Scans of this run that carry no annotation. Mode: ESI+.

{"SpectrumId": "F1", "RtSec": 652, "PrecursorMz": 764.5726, "peakList": {"80.0515": 6,"102.1286": 100,"383.1475": 5,"439.2005": 20,"495.2636": 49,"495.2993": 5,"551.3231": 40,"607.3932": 29,"663.4469": 49,"764.5726": 31}}

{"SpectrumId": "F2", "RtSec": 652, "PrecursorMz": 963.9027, "peakList": {"364.3580": 2,"381.3840": 7,"645.6250": 59,"663.6380": 17,"927.8843": 6,"945.8851": 19,"963.8996": 100}}

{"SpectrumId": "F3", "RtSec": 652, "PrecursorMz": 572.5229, "peakList": {"252.2737": 6,"264.2670": 18,"282.2777": 38,"300.2856": 11,"518.4928": 8,"536.5051": 16,"554.5081": 100,"572.5214": 43}}

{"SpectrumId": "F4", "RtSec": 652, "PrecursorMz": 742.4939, "peakList": {"80.0510": 100,"439.2038": 7,"495.2654": 26,"551.3262": 33,"607.3896": 43,"663.4498": 71,"664.4572": 7,"685.4332": 7,"742.4921": 54}}

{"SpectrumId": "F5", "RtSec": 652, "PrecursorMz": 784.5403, "peakList": {"122.0967": 100,"439.2014": 9,"495.2608": 21,"551.3235": 12,"607.3914": 7,"784.5438": 9}}

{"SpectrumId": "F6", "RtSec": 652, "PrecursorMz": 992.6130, "peakList": {"330.1701": 10,"551.3256": 8,"607.3579": 4,"607.3891": 15,"663.4532": 100,"680.4730": 14}}

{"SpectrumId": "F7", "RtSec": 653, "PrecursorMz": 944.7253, "peakList": {"495.2579": 11,"551.3270": 22,"607.3889": 35,"663.4512": 100,"664.4597": 4,"944.7175": 6}}

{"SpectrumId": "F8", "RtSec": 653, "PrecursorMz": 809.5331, "peakList": {"147.0912": 100,"495.2504": 7,"551.3303": 4,"607.3680": 5,"607.3976": 11,"663.4518": 21,"663.4819": 9,"664.4891": 9,"666.4676": 5,"724.5721": 18,"724.5976": 17,"809.5383": 8}}

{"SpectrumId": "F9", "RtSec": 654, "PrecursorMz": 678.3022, "peakList": {"133.0856": 19,"152.0479": 10,"163.0775": 10,"291.2354": 14,"293.0702": 28,"495.2847": 18,"594.4468": 20,"594.4796": 30,"594.5083": 60,"660.5665": 21,"660.6064": 21,"661.4319": 100,"661.4577": 11,"678.2975": 75}}

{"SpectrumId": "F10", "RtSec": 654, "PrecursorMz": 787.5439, "peakList": {"122.0961": 100,"123.0989": 83,"124.0868": 65,"124.1049": 17,"125.0913": 18,"414.3651": 38,"496.2794": 22,"608.3959": 28,"663.4378": 23,"664.4323": 17,"664.4617": 73,"685.4361": 25,"686.4386": 20,"702.4273": 32}}

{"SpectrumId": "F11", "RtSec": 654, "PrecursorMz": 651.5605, "peakList": {"80.0506": 5,"264.2702": 32,"265.2488": 11,"270.2788": 5,"282.2787": 22,"282.3139": 7,"454.4232": 5,"488.4902": 10,"536.4984": 30,"554.5159": 100,"554.5446": 28,"572.5172": 79,"572.5547": 14,"617.3030": 8}}

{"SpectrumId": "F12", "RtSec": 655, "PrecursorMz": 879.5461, "peakList": {"159.1237": 6,"216.1210": 8,"217.1018": 100,"217.1605": 8,"355.2915": 8,"367.3026": 8,"384.3257": 37,"401.3527": 15,"663.4301": 25,"663.4541": 20,"665.6105": 9,"665.6232": 11,"683.5921": 6,"685.4145": 11}}

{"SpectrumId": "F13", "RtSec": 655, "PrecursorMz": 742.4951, "peakList": {"80.0509": 100,"439.2028": 6,"495.2634": 25,"496.2633": 5,"551.3277": 24,"607.3903": 31,"663.4518": 57,"742.4920": 52}}

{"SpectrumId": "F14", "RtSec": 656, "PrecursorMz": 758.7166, "peakList": {"282.0614": 4,"384.3246": 20,"397.3548": 5,"401.3425": 13,"401.3684": 11,"414.3657": 58,"414.3903": 20,"431.3981": 23,"578.5621": 4,"663.4705": 9,"695.6469": 100,"713.6039": 5,"713.6613": 42,"713.6816": 6}}

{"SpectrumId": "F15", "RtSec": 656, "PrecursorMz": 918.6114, "peakList": {"239.1510": 48,"239.1667": 14,"256.1801": 5,"257.1412": 43,"395.3583": 18,"588.4901": 33,"607.3737": 7,"663.4513": 100,"663.4734": 15,"918.6063": 68}}

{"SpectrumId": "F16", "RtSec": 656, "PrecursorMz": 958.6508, "peakList": {"251.1876": 33,"279.1784": 20,"296.2067": 100,"495.2575": 5,"607.3804": 15,"663.4492": 60}}

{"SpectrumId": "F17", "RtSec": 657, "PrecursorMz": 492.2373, "peakList": {"91.0537": 14,"105.0710": 29,"107.0492": 30,"119.0468": 14,"133.0654": 39,"145.0652": 42,"147.0807": 21,"159.0827": 17,"163.0747": 66,"189.0927": 14,"267.1028": 14,"325.1411": 17,"351.1559": 13,"492.2306": 100}}

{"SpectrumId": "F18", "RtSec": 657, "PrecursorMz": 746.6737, "peakList": {"384.3266": 39,"401.3532": 41,"665.5923": 100,"666.6016": 7,"683.5783": 7,"683.6114": 19,"701.6199": 40,"729.6443": 5}}

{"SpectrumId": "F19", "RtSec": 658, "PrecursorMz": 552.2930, "peakList": {"107.0489": 40,"119.0487": 21,"121.0630": 34,"133.0638": 76,"135.0785": 17,"145.0622": 54,"147.0818": 26,"159.0845": 28,"163.0742": 100,"177.0858": 23,"189.0900": 21,"269.1131": 17,"496.2751": 33,"552.2854": 80}}

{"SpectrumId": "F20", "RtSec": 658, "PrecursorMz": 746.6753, "peakList": {"384.3281": 37,"401.3524": 37,"549.4821": 5,"665.5941": 100,"683.5977": 14,"693.6205": 4,"701.6164": 58,"723.5965": 46}}

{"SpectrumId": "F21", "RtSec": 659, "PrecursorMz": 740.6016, "peakList": {"364.3516": 8,"364.3741": 5,"381.3816": 40,"411.4294": 8,"423.3729": 8,"543.4885": 5,"645.6234": 100,"659.6519": 6,"663.6358": 37,"663.6588": 11,"681.6370": 27,"681.6588": 51,"695.7119": 7,"705.5331": 7}}

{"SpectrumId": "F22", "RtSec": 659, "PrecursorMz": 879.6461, "peakList": {"195.0350": 100,"217.1100": 13,"364.3580": 6,"381.3939": 32,"645.5954": 17,"667.6098": 27,"685.6487": 8,"843.6927": 4,"844.6120": 4,"879.6583": 85}}

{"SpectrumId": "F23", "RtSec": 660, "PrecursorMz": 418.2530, "peakList": {"46.0679": 65,"83.0509": 23,"101.0585": 20,"111.0448": 56,"129.0549": 53,"135.0769": 13,"161.1360": 10,"183.0993": 31,"191.1048": 7,"201.1164": 100,"329.1564": 9,"400.3232": 38,"401.2060": 20,"401.2195": 18}}

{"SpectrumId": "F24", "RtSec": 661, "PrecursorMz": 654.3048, "peakList": {"91.0586": 2,"107.0469": 5,"119.0464": 3,"133.0642": 3,"145.0659": 5,"147.1177": 3,"163.0733": 17,"177.0894": 5,"189.0892": 3,"469.2022": 5,"619.2484": 12,"619.5651": 9,"636.5646": 19,"654.2988": 100}}

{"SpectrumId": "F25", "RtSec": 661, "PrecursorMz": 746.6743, "peakList": {"285.2420": 32,"339.2913": 30,"384.3268": 32,"401.3529": 34,"549.4879": 53,"567.5018": 4,"665.5977": 100,"669.6260": 5,"683.6052": 20,"701.6136": 47,"707.5757": 5,"707.6077": 11,"746.6636": 10}}

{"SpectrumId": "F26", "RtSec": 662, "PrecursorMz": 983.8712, "peakList": {"384.3269": 15,"401.3530": 24,"665.5949": 100,"683.6068": 12,"947.8301": 8,"947.8738": 4,"965.8566": 15,"965.8890": 5,"983.8712": 86}}

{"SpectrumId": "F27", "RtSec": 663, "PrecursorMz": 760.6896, "peakList": {"355.3003": 8,"384.3255": 54,"401.3528": 29,"665.5958": 100,"666.6007": 5,"683.6092": 21,"701.6162": 49}}

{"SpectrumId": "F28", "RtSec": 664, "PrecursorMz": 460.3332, "peakList": {"60.0847": 9,"119.0867": 6,"213.1022": 21,"255.1516": 64,"297.1980": 59,"339.2459": 94,"381.2861": 100,"460.3297": 55}}

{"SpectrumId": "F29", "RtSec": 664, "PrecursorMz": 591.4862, "peakList": {"304.2653": 72,"346.3104": 53,"370.3406": 5,"381.2925": 17,"388.3541": 100,"574.3015": 8,"591.4810": 92}}

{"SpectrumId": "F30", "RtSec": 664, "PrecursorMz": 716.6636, "peakList": {"355.3017": 30,"358.3150": 30,"384.3186": 100,"386.3460": 40,"400.3581": 34,"401.3581": 100,"639.5999": 57,"667.6136": 32,"680.6261": 71,"681.5678": 30,"681.6054": 56,"685.6300": 30,"698.6696": 48,"699.6038": 66}}

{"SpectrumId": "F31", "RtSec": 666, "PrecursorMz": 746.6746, "peakList": {"355.3016": 4,"384.3268": 38,"401.3513": 32,"549.4823": 4,"665.5957": 100,"683.6063": 26,"701.6186": 55,"723.5984": 35,"746.6774": 7}}

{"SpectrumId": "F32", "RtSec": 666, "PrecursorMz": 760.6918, "peakList": {"355.2997": 5,"367.3029": 5,"384.3246": 35,"401.3524": 28,"665.5944": 100,"683.6077": 17,"701.6165": 48,"760.6983": 11}}

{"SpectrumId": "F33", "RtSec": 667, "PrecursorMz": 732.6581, "peakList": {"384.3141": 13,"384.3283": 21,"387.3499": 18,"401.3499": 27,"402.3570": 11,"665.5908": 100,"669.6147": 83,"683.6011": 8,"683.6306": 11,"687.6303": 33,"697.6317": 22,"701.6190": 54,"715.6672": 10,"732.6655": 16}}

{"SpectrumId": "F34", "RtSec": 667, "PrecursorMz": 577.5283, "peakList": {"317.2982": 3,"333.2877": 11,"541.5052": 13,"541.5262": 7,"559.5143": 70,"577.5205": 100}}

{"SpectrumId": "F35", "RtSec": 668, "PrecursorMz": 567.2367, "peakList": {"69.0685": 7,"107.0471": 9,"116.9651": 7,"163.0756": 5,"195.0365": 26,"278.2408": 11,"308.2641": 33,"567.2413": 100}}

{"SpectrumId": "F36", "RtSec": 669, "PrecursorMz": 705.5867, "peakList": {"123.1208": 3,"386.3315": 10,"387.3292": 12,"388.3542": 2,"404.3663": 4,"405.3710": 7,"629.5422": 4,"669.6200": 10,"670.6299": 24,"687.5845": 4,"688.6429": 5,"692.5686": 4,"692.6027": 3,"705.5942": 100}}

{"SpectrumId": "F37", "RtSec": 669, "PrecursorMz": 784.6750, "peakList": {"122.0969": 5,"403.3728": 4,"667.6068": 29,"685.6160": 5,"717.6409": 9,"724.5980": 100,"735.6646": 4}}

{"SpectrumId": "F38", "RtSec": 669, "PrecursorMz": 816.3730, "peakList": {"121.0699": 5,"157.0723": 18,"189.0919": 29,"381.3854": 9,"636.5787": 47,"645.6320": 36,"667.6169": 24,"816.3703": 100}}

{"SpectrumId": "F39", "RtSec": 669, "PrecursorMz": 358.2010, "peakList": {"46.0673": 28,"80.0511": 100,"341.0838": 20}}

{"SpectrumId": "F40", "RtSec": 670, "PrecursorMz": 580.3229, "peakList": {"225.2232": 14,"272.2655": 22,"276.2643": 100,"278.2798": 20,"280.2578": 14,"290.2872": 17,"308.2552": 24,"338.2651": 45,"544.5146": 64,"562.5125": 70,"562.5341": 24,"562.5875": 16,"563.5800": 40,"580.3214": 31}}

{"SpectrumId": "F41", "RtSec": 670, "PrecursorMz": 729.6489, "peakList": {"384.3218": 20,"401.3476": 19,"412.3602": 40,"429.3817": 21,"429.4014": 15,"666.5788": 16,"666.6038": 35,"667.6028": 13,"684.6142": 13,"685.6414": 16,"693.6313": 100,"695.6492": 13,"711.6323": 17,"729.6382": 61}}

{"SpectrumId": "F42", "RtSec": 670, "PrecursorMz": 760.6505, "peakList": {"355.2986": 4,"384.3265": 32,"401.3518": 30,"665.5969": 100,"683.6053": 23,"701.6145": 41}}

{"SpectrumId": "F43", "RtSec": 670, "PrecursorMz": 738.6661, "peakList": {"185.1327": 58,"279.2698": 33,"407.3658": 27,"425.3698": 34,"549.4752": 24,"647.6780": 39,"665.6544": 42,"675.6699": 16,"693.6713": 20,"703.6357": 41,"721.6254": 39,"721.6558": 48,"721.6740": 28,"738.6614": 100}}

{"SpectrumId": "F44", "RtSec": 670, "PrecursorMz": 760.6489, "peakList": {"355.3030": 5,"384.3250": 36,"401.3505": 32,"665.5942": 100,"683.6085": 18,"701.6174": 47}}

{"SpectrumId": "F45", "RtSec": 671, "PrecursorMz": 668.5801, "peakList": {"294.2419": 4,"384.3197": 4,"385.3279": 7,"387.3507": 10,"512.4428": 7,"632.5552": 6,"650.5627": 100,"650.6497": 15,"668.5818": 90}}

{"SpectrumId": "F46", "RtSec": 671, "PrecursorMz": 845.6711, "peakList": {"144.0792": 12,"403.3647": 20,"582.4982": 36,"760.6415": 7,"760.6649": 7,"792.6334": 7,"845.6751": 100}}

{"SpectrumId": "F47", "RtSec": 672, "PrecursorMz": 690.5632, "peakList": {"80.0499": 18,"115.0825": 42,"265.2578": 32,"384.3194": 39,"601.3825": 49,"637.5596": 100}}

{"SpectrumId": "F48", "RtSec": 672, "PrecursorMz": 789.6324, "peakList": {"88.1144": 8,"184.0732": 100,"246.2342": 13,"627.5721": 21,"666.6088": 63,"786.6025": 92}}

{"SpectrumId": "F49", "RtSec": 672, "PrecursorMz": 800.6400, "peakList": {"83.0889": 4,"355.3065": 4,"384.3227": 30,"401.3525": 36,"523.4706": 8,"665.5944": 100,"683.6161": 20,"701.6249": 57,"701.6490": 10,"701.6694": 6,"783.6006": 6,"800.6411": 19}}

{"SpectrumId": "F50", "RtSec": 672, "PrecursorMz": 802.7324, "peakList": {"102.1284": 100,"384.3145": 12,"401.3442": 36,"445.4298": 25,"603.4884": 15,"621.4974": 15,"665.5918": 15,"667.6050": 36,"684.6160": 16,"685.6328": 31,"701.6294": 31,"703.5956": 39,"767.6225": 16,"802.7306": 95}}

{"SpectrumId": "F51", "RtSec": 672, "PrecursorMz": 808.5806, "peakList": {"146.9809": 4,"625.5083": 9,"625.5286": 9,"723.5910": 72,"723.6112": 33,"723.6476": 10,"808.5720": 100}}

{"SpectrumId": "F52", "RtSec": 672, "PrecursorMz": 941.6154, "peakList": {"395.1829": 62,"808.5732": 100}}

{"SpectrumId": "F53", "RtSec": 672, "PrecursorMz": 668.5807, "peakList": {"382.3820": 5,"386.3447": 7,"387.3459": 7,"494.4112": 5,"632.5534": 10,"650.5709": 100,"650.6323": 7,"668.5896": 71}}

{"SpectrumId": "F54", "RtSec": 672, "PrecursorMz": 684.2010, "peakList": {"73.0485": 9,"147.0656": 9,"207.0320": 12,"221.0846": 21,"266.9995": 14,"281.0506": 11,"295.1025": 5,"324.9867": 5,"341.0183": 75,"355.0699": 48,"400.9828": 9,"429.0883": 82,"666.5972": 3,"684.2010": 100}}

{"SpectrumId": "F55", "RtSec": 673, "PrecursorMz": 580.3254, "peakList": {"46.0688": 6,"119.0882": 7,"264.2700": 11,"276.2681": 18,"278.2850": 8,"290.2841": 14,"318.2841": 9,"382.3252": 6,"514.5107": 30,"544.5084": 15,"544.5174": 8,"562.4882": 12,"562.5258": 100}}

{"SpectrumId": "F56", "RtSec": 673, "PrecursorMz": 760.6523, "peakList": {"184.0757": 6,"355.3051": 6,"384.3250": 42,"401.3529": 34,"665.5959": 100,"683.6021": 20,"701.6234": 58,"760.6603": 21}}

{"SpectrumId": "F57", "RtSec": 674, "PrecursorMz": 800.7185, "peakList": {"100.1140": 7,"384.3183": 10,"384.3312": 5,"401.3528": 46,"591.5134": 5,"665.5877": 100,"683.5897": 7,"701.6088": 65,"701.6571": 6,"723.6644": 8,"778.5468": 8,"778.5767": 19,"778.6050": 10,"778.6383": 4}}

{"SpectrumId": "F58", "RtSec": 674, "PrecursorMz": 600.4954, "peakList": {"107.0860": 6,"135.1188": 9,"161.1372": 12,"203.1777": 7,"278.2836": 19,"296.2978": 21,"299.2663": 13,"314.3024": 5,"397.3787": 100,"564.5422": 9,"565.5024": 9,"582.4622": 9,"582.5359": 70,"582.5596": 23}}

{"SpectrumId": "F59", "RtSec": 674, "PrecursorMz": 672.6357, "peakList": {"358.3083": 95,"375.3209": 52,"389.3600": 23,"522.5159": 18,"523.4753": 18,"613.5738": 100,"636.5897": 19,"654.5843": 30,"654.6101": 89,"655.5975": 30,"672.6350": 60}}

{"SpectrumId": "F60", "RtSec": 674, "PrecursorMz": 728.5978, "peakList": {"384.3157": 73,"386.3433": 100,"401.3448": 74,"548.5419": 27,"578.5515": 75,"646.6305": 35,"647.6321": 35,"651.5587": 24,"665.6077": 59,"665.6458": 51,"669.6257": 54,"683.6464": 48,"683.6881": 48,"693.6667": 37}}

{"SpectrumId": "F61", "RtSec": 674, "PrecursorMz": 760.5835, "peakList": {"184.0757": 6,"355.2944": 4,"384.3260": 33,"401.3507": 39,"665.5968": 100,"683.6017": 27,"701.6131": 63,"760.5776": 10}}

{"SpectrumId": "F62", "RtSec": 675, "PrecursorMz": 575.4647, "peakList": {"100.1151": 7,"195.0423": 9,"278.2799": 3,"575.4575": 100}}

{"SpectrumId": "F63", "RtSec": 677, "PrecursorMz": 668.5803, "peakList": {"105.0717": 5,"312.2478": 4,"387.3436": 7,"480.4053": 10,"498.4240": 12,"650.5651": 97,"650.6041": 13,"650.6454": 7,"668.5796": 100}}

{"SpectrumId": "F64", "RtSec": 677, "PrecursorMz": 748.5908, "peakList": {"384.3171": 8,"384.3323": 10,"385.3330": 17,"386.3323": 9,"402.3580": 26,"403.3595": 16,"665.5616": 14,"666.5948": 21,"667.5956": 100,"685.6053": 26,"702.6108": 11,"703.6036": 20,"703.6360": 21,"748.5866": 16}}

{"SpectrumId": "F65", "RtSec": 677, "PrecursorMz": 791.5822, "peakList": {"666.5991": 62,"666.6388": 8,"702.6246": 8,"723.5733": 12,"723.5909": 23,"791.5783": 100}}

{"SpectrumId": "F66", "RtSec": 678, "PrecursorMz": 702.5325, "peakList": {"355.2972": 5,"384.3238": 19,"385.3281": 33,"386.3398": 16,"401.3521": 11,"402.3546": 23,"403.3676": 8,"666.5969": 100,"667.6116": 46,"684.6099": 22,"685.6257": 17}}

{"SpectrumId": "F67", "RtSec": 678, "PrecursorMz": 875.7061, "peakList": {"100.1092": 13,"116.9703": 9,"195.0383": 34,"364.3603": 6,"381.3749": 36,"552.4714": 8,"645.6188": 87,"645.6490": 17,"663.6205": 47,"663.6935": 13,"681.6371": 100,"681.6639": 89,"681.7025": 9,"875.7048": 15}}

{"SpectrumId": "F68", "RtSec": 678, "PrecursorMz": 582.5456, "peakList": {"264.2701": 8,"278.2850": 5,"284.2931": 6,"324.3257": 6,"518.5258": 8,"546.5308": 12,"564.5317": 100,"582.5383": 52}}

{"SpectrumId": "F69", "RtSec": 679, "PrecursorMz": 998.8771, "peakList": {"384.3350": 38,"401.3479": 17,"608.5463": 21,"663.5548": 7,"665.5854": 43,"665.6012": 21,"665.6165": 7,"681.6225": 14,"683.6023": 22,"981.8158": 26,"981.8560": 100,"981.8788": 17}}

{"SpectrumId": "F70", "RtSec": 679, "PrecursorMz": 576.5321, "peakList": {"71.0486": 13,"73.0332": 19,"111.0498": 16,"119.0886": 25,"133.0878": 52,"286.2749": 76,"290.2595": 52,"290.2855": 77,"334.2397": 42,"382.3204": 44,"558.5154": 81,"558.5516": 36,"559.2621": 72,"576.5287": 100}}

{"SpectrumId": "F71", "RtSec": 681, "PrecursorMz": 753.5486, "peakList": {"133.0630": 2,"147.1185": 1,"278.2877": 2,"309.2072": 1,"363.2730": 9,"407.3578": 1,"483.2947": 3,"511.3385": 2,"694.6903": 5,"753.5408": 100}}

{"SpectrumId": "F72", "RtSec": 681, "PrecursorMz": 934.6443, "peakList": {"353.1404": 10,"395.2804": 40,"413.2849": 100,"575.3294": 5,"575.5056": 5,"604.5197": 7,"737.5344": 18,"737.5559": 15,"755.5576": 16,"917.4146": 11,"934.6536": 78}}

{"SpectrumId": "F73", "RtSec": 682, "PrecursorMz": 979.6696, "peakList": {"395.1765": 2,"647.6569": 4,"661.6097": 4,"962.8851": 12,"979.6703": 100}}

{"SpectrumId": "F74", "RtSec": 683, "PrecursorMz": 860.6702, "peakList": {"401.3753": 9,"644.5784": 9,"648.6478": 8,"662.6013": 46,"662.6309": 17,"665.6038": 6,"666.6434": 6,"666.6731": 13,"680.6167": 100,"698.5977": 5,"825.6635": 18,"842.6392": 7,"842.6840": 5,"860.6658": 5}}

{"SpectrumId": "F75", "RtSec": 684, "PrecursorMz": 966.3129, "peakList": {"281.0540": 22,"341.0166": 24,"355.0695": 100,"371.1042": 60,"429.0856": 79,"429.1037": 22,"445.1199": 41,"646.6426": 25,"647.6285": 20,"665.5919": 40,"881.6411": 43,"882.6487": 40,"889.2158": 40,"966.3265": 76}}

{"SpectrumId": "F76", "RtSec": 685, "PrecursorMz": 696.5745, "peakList": {"276.2302": 9,"423.3098": 66,"425.3253": 51,"549.4880": 100,"619.6137": 35,"637.6137": 7,"637.6331": 24,"647.6393": 8,"660.6040": 13,"660.6273": 6,"661.6221": 6,"665.6579": 13,"678.6055": 52,"696.5691": 83}}

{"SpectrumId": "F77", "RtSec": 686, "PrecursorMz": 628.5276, "peakList": {"60.0781": 2,"97.1010": 1,"195.1038": 6,"282.2789": 12,"294.3150": 2,"298.3023": 11,"341.3055": 5,"397.3798": 1,"412.3480": 1,"592.5626": 2,"610.4479": 7,"610.5494": 12,"610.5765": 15,"628.5184": 100}}

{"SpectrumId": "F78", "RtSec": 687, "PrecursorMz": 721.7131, "peakList": {"385.3310": 19,"386.3344": 18,"402.3551": 13,"403.3614": 14,"404.3522": 17,"566.5004": 8,"622.5401": 8,"666.6224": 10,"668.6068": 100,"686.6160": 24,"703.7044": 38,"704.6036": 12,"704.6270": 53,"721.7064": 31}}

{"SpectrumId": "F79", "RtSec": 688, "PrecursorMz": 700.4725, "peakList": {"105.0706": 4,"384.3262": 37,"386.3352": 5,"401.3509": 14,"401.3669": 11,"537.4808": 11,"615.4977": 24,"641.6008": 6,"664.5853": 22,"665.5922": 100,"682.6243": 10,"683.6080": 29}}

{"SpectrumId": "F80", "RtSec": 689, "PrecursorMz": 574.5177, "peakList": {"100.1119": 4,"574.5163": 100}}

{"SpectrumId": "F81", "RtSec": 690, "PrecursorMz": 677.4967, "peakList": {"151.0614": 100,"642.5834": 6,"677.4941": 62}}

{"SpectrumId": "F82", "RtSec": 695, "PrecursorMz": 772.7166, "peakList": {"384.3314": 32,"386.3335": 29,"387.3394": 20,"401.3518": 39,"574.5427": 22,"592.5546": 51,"665.5776": 39,"667.5971": 25,"668.6095": 22,"695.6290": 48,"695.6604": 46,"704.6402": 23,"713.6291": 23,"754.6104": 100}}

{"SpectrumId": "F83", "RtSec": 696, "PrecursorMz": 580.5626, "peakList": {"121.1033": 4,"306.3121": 13,"324.3208": 30,"342.3185": 7,"342.3511": 10,"562.5385": 30,"562.5638": 100,"580.5631": 56}}

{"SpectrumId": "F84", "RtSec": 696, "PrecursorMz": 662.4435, "peakList": {"73.0267": 17,"95.0885": 10,"181.1566": 27,"339.2795": 19,"367.3145": 19,"566.5517": 24,"577.4513": 97,"577.4713": 48,"577.4933": 73,"617.4446": 100}}

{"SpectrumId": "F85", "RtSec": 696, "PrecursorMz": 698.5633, "peakList": {"80.0520": 5,"332.3019": 13,"374.3464": 29,"416.3877": 52,"618.5374": 6,"619.5205": 100,"631.5561": 6,"662.5604": 8,"662.6027": 6,"662.6331": 7,"663.5860": 8,"680.5759": 6,"680.6201": 24,"680.6551": 5}}

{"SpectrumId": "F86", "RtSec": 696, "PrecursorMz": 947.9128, "peakList": {"332.2907": 9,"364.3630": 2,"381.3892": 4,"619.5136": 2,"645.6168": 14,"645.6530": 8,"647.6209": 12,"647.6486": 15,"663.6323": 8,"929.8812": 9,"929.9091": 4,"929.9543": 3,"947.9172": 100}}

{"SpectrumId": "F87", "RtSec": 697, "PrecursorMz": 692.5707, "peakList": {"151.0628": 100,"152.0644": 17,"674.6109": 5}}

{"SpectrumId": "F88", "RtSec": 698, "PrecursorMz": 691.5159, "peakList": {"151.0612": 100,"691.5163": 68}}

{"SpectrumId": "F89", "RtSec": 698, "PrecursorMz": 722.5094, "peakList": {"151.0625": 52,"363.2762": 12,"364.3546": 12,"403.3549": 18,"495.2658": 9,"645.6356": 54,"663.6410": 21,"669.5596": 21,"669.5974": 23,"669.6309": 16,"691.5974": 11,"705.4623": 19,"705.6279": 21,"722.5139": 100}}

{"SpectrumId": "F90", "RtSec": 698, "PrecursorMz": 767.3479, "peakList": {"395.1820": 26,"709.6113": 3,"767.3510": 100}}

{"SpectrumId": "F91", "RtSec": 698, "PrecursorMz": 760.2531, "peakList": {"281.0502": 29,"282.0496": 16,"283.0504": 13,"341.0185": 12,"343.0154": 9,"357.0653": 8,"384.3236": 30,"401.3528": 29,"431.0815": 14,"504.1117": 9,"505.1065": 19,"665.5948": 100,"683.6055": 25,"701.6144": 70}}

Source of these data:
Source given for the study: unidentified soil organisms
Instrument: TripleTOF 5600
Material: soil
Method: positive mode, TripleTOF 5600
Data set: Nitrogen deposition soil samples
Tags: untargeted soil metabolomics
MassIVE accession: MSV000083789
